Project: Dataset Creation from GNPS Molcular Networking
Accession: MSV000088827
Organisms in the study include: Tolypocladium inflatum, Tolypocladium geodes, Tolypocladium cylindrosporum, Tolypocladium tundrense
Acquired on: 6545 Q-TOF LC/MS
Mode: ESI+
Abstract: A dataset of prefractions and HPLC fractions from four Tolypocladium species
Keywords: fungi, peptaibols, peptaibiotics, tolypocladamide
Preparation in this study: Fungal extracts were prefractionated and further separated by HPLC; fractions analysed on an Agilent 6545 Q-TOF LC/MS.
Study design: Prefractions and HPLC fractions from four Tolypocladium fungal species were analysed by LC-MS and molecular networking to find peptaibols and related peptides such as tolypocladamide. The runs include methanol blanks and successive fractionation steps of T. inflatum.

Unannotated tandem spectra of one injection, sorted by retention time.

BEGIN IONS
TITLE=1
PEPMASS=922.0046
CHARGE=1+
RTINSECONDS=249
321.9229 10
413.9323 4
467.1816 5
613.7673 20
613.8342 1
760.3707 18
801.3953 2
890.0809 5
922.0070 100
END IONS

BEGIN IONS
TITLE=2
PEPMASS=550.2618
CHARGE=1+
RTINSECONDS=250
243.1546 11
367.1864 6
523.2661 11
550.2596 100
END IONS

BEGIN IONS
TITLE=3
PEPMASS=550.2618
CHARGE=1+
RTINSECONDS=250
89.0579 21
352.0191 2
534.7616 15
550.2654 100
END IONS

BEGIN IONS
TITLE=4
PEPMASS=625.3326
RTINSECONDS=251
97.0891 64
226.9459 56
412.8869 11
441.2307 29
534.6951 55
578.7383 85
606.9789 4
625.3340 100
END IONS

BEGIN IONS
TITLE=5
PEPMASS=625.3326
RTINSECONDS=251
125.0700 63
181.0990 32
240.1140 15
296.1466 41
318.1603 41
321.1688 20
375.1336 58
583.2900 40
609.3311 4
625.3281 100
END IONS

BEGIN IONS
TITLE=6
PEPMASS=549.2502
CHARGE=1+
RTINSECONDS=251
89.0587 100
110.0586 85
212.0622 36
463.7505 7
502.8025 13
524.2467 51
525.2856 38
549.2579 80
END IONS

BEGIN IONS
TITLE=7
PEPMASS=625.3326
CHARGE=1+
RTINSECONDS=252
285.1657 24
347.1897 1
383.0334 12
394.1671 6
546.2162 25
625.3320 100
END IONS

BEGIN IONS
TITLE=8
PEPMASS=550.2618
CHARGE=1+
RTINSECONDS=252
89.0579 10
181.0811 9
364.0504 3
461.9324 6
522.2687 13
550.2628 100
END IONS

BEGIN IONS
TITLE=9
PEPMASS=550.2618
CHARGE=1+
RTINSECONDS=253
152.1213 31
251.1045 44
256.0617 35
289.1281 19
300.1512 66
328.1625 36
375.7466 67
421.2142 35
478.2393 60
480.2459 29
506.2303 17
522.2698 45
523.2696 21
550.2589 100
END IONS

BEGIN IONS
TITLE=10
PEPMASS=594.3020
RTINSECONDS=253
194.9348 10
202.9391 10
277.1595 18
303.1809 5
446.2283 11
491.1441 10
525.7838 6
577.2881 41
594.3032 100
END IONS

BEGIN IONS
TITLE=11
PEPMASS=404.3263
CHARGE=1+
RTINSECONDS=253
126.0555 2
153.0598 2
192.0635 3
222.0818 14
252.9704 6
320.9011 10
320.9322 1
348.7729 8
389.2041 9
404.3252 100
END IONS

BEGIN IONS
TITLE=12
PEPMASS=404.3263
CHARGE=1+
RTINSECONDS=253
72.0823 73
138.0903 19
139.1192 33
166.1217 3
167.1534 4
333.2502 15
335.2575 12
348.2704 30
360.2875 5
361.2909 3
404.3278 100
END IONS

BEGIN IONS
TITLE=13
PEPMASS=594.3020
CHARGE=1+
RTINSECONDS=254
243.1173 7
251.0634 13
253.1339 58
576.2935 9
594.3079 100
END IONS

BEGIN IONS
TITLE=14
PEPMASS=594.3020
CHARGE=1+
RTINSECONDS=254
73.0271 100
81.0324 20
87.0462 28
88.0449 88
111.0816 19
138.9348 5
187.0971 69
513.2745 8
END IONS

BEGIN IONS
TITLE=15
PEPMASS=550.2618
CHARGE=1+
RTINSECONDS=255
90.9739 8
282.8463 4
381.1819 23
417.8386 3
522.2650 4
528.7186 21
533.7634 2
550.2614 100
END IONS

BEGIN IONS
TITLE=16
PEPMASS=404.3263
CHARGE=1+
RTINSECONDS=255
72.0803 77
97.0733 13
111.0926 6
125.0773 2
139.1273 3
154.1205 9
333.2517 64
334.2548 25
404.3254 100
END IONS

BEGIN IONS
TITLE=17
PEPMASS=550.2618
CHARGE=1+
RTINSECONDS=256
86.0950 36
290.1396 14
310.1984 28
332.1788 13
368.2404 13
425.2161 12
449.1842 22
465.2050 56
488.2341 50
504.2607 13
506.2299 23
522.2696 70
523.2740 19
550.2654 100
END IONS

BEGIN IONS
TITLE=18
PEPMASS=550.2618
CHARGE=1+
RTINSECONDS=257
184.0729 6
272.8779 16
396.1912 3
443.1218 7
460.2436 3
550.2660 100
END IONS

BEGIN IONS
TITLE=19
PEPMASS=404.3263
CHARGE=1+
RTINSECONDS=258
171.4487 2
313.0136 5
404.3263 100
END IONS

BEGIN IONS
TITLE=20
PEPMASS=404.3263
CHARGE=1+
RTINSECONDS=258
62.9541 13
72.0805 100
110.0985 6
119.9504 5
126.1139 30
151.1185 10
165.0882 19
223.0834 19
289.2585 6
319.2731 10
333.2545 27
334.2530 6
376.3324 10
404.3271 80
END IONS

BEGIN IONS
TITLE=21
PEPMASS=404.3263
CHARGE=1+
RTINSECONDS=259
85.0643 13
248.9328 6
286.8458 4
404.3271 100
END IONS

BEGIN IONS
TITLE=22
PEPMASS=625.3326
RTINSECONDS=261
315.1647 3
387.1779 21
485.3264 6
503.2973 19
564.6745 15
579.8070 65
591.3344 21
625.3312 100
END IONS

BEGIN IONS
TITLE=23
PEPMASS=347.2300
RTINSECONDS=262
125.0969 12
206.0591 4
216.9289 2
218.9139 7
316.7438 6
347.2289 100
END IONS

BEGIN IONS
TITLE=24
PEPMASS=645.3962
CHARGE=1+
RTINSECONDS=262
73.0648 24
87.0443 12
131.0802 51
133.0857 31
215.1266 100
216.1259 13
228.1721 38
241.1436 17
259.1514 51
290.1454 7
303.1772 16
458.7308 9
493.7738 40
601.2694 11
END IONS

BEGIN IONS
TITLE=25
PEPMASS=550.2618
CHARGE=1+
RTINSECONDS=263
215.1248 4
235.1322 4
392.8156 11
506.2357 8
507.2002 16
550.2641 100
END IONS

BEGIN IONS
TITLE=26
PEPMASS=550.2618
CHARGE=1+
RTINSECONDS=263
138.0536 5
149.0664 20
175.0484 20
187.0823 25
189.0948 100
197.0803 23
198.0526 44
234.1147 50
246.1174 11
274.1188 31
337.1924 8
381.1885 53
435.2411 62
END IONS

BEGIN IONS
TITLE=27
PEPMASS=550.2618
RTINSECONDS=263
93.0680 100
152.0897 67
163.0817 77
176.0846 42
193.0956 17
263.1047 40
292.1260 48
345.0697 39
345.1522 52
358.1801 35
359.1735 55
382.2745 5
426.2207 60
488.2292 28
END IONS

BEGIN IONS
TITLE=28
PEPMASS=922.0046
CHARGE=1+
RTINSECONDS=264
249.9264 4
527.3289 5
713.8452 6
843.8685 31
859.6706 14
862.3383 6
863.9254 8
899.9811 4
922.0115 100
END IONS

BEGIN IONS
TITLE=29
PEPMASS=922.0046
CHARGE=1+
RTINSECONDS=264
70.0655 39
227.0720 30
298.9128 32
363.1542 28
415.1064 26
430.1458 31
545.9552 19
566.9645 21
613.3005 67
720.8456 68
738.4289 19
789.9860 29
904.9714 37
922.0002 100
END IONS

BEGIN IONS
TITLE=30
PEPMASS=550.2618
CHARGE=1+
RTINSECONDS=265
70.0638 2
124.9336 27
160.0341 11
177.1011 21
187.0829 35
209.0887 100
246.1174 42
247.1055 32
277.1400 15
402.2118 34
422.6971 20
478.2486 19
492.2764 7
509.2643 56
END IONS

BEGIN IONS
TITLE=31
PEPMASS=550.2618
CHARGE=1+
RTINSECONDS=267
357.1896 18
362.7190 28
386.1382 24
405.8466 13
417.4764 1
459.7033 5
483.0148 23
506.2290 4
534.3158 10
550.2606 100
END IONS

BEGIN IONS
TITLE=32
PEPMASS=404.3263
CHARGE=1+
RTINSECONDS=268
64.9764 12
110.0350 6
226.9507 6
292.0963 2
318.8819 8
361.2182 6
389.2909 4
404.3252 100
END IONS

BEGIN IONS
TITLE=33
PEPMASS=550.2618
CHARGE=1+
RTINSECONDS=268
73.0278 11
318.1472 3
462.2499 32
466.3749 13
494.8834 3
507.1662 12
522.8528 6
534.3185 4
550.2593 100
END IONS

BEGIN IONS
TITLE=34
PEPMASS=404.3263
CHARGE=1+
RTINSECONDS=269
64.9783 13
72.0808 100
73.0831 7
270.8037 5
333.2497 9
334.2529 4
376.3245 3
404.3275 20
END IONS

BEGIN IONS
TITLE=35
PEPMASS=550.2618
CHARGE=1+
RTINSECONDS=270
153.0520 8
161.0558 19
184.0723 7
240.9547 3
261.1468 3
262.9779 28
435.2351 6
469.9003 7
478.2530 3
486.7548 4
550.2599 100
END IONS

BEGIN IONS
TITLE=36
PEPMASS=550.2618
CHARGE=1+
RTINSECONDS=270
125.0012 100
173.0813 38
174.1347 25
294.1164 25
359.1670 39
381.2759 29
458.2338 30
461.2322 29
465.2992 29
478.2498 31
506.2387 32
507.2395 46
522.2725 49
550.2606 26
END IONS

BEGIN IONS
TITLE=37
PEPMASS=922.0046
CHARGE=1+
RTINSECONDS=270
271.1331 5
671.3603 2
858.5810 2
867.6570 4
867.8105 1
906.6349 2
908.0477 5
911.1191 1
915.4280 13
922.0089 100
END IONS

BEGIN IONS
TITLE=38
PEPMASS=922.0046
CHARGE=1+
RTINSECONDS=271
151.0577 32
214.1536 25
227.9252 33
250.9111 39
267.9126 32
321.9231 22
363.0384 19
443.2428 22
494.2989 27
565.9580 33
635.9759 24
677.9765 59
789.9852 100
922.0020 96
END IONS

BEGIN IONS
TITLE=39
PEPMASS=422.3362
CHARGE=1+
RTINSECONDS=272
275.7908 70
377.2776 4
404.3185 12
407.2539 35
422.3363 100
END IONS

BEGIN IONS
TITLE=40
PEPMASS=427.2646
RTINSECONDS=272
86.0605 11
184.0923 24
201.1241 6
212.0899 55
239.1409 56
266.1923 25
314.1331 8
400.7250 18
401.2236 45
409.2807 5
410.3304 20
427.2640 100
END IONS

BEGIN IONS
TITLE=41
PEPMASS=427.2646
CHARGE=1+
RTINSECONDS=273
184.0959 21
201.1217 11
211.1504 4
212.0930 36
336.8628 37
409.2035 18
410.2866 14
427.2639 100
END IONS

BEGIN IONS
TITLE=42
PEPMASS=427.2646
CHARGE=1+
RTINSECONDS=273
72.0798 100
125.0720 26
125.0928 4
136.0621 40
391.7769 10
END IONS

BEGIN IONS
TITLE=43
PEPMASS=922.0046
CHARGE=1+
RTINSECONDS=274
226.9566 4
662.2591 1
753.2514 5
771.8362 9
771.8712 4
902.0469 4
906.0374 15
907.0700 6
922.0046 100
END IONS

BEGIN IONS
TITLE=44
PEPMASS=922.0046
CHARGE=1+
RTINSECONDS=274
228.1353 4
239.1457 3
291.1112 4
321.9229 3
455.9336 4
677.9674 4
742.7183 1
744.4082 7
779.1392 16
789.9847 6
809.4432 7
913.8907 10
918.4224 6
922.0110 100
END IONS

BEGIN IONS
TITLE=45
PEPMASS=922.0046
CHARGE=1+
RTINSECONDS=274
70.0622 19
152.9997 19
167.9384 19
177.9807 20
229.9184 13
248.9167 15
260.9472 27
321.9283 29
371.9547 26
413.9348 24
463.1901 18
736.8800 36
789.9861 30
922.0092 100
END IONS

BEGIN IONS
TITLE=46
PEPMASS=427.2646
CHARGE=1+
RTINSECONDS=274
173.0789 16
251.1649 2
402.8385 3
427.2627 100
END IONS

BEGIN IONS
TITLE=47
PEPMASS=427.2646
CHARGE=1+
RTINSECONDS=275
184.0959 14
201.1236 16
214.0435 11
353.0554 4
364.7951 9
411.2833 3
427.2655 100
END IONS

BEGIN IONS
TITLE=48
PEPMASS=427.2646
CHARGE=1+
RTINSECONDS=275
86.0963 48
184.0966 100
185.0420 48
290.1749 25
295.7963 26
403.3342 38
END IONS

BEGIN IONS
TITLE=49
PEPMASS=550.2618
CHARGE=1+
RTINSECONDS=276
160.9223 21
184.0692 11
207.0730 9
232.1048 12
247.1051 10
268.1358 34
310.8589 17
478.2359 17
480.2442 38
480.2690 9
494.2059 20
522.2665 100
523.2805 22
550.2655 16
END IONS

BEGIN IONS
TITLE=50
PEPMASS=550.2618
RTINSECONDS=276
133.0846 11
415.1641 9
415.2491 5
479.7434 12
486.2275 15
505.1234 15
534.3055 22
550.2631 100
END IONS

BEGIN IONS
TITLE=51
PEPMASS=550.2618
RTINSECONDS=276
97.0989 35
107.0740 23
125.0928 16
184.0768 14
216.0799 27
308.8599 34
331.1743 19
335.1812 14
407.1675 20
449.1821 19
506.2318 100
522.2631 71
524.2641 21
550.2679 21
END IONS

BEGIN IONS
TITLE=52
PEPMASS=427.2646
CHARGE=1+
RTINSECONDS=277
70.0651 24
184.0958 7
201.1264 6
213.0919 7
226.9507 7
270.8332 25
381.2090 13
392.8159 7
396.1803 6
399.0670 7
427.2642 100
END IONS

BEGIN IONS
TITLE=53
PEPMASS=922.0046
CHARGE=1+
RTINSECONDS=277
106.9491 4
211.1185 14
331.9760 2
550.2685 8
669.3090 3
746.8960 20
845.3243 5
863.3952 14
884.0193 3
914.2045 3
918.6185 4
922.0068 100
END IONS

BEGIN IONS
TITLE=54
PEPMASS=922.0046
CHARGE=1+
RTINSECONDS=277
135.9735 16
229.9183 26
360.9489 15
453.9485 19
566.9668 14
585.9667 12
675.9694 19
676.9728 12
677.9733 61
678.9722 23
789.9792 27
790.9902 13
791.9880 12
922.0129 100
END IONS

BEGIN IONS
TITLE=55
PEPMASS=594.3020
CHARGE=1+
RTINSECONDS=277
211.0785 24
218.9820 19
308.0078 15
487.1268 11
548.2008 12
594.3016 100
END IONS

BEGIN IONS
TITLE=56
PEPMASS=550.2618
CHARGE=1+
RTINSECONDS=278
300.1864 6
498.2932 3
550.2611 100
END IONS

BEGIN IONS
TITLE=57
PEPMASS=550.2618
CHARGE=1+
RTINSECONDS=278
169.0462 40
205.1423 17
245.0944 87
320.1549 49
375.2014 51
438.1244 15
465.2039 38
473.3184 23
478.2440 100
506.2371 40
508.0159 26
522.2650 22
524.2681 33
550.2614 51
END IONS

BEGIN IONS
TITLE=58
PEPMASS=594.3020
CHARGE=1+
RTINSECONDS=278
461.7993 1
561.3178 4
594.3052 100
END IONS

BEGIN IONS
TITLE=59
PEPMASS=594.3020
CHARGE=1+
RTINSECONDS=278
294.1489 6
295.1506 10
399.7347 4
455.2363 9
488.0915 6
577.2792 1
594.3010 100
END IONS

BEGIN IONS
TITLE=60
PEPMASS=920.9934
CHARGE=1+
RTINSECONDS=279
213.1130 100
855.4070 31
857.6047 73
END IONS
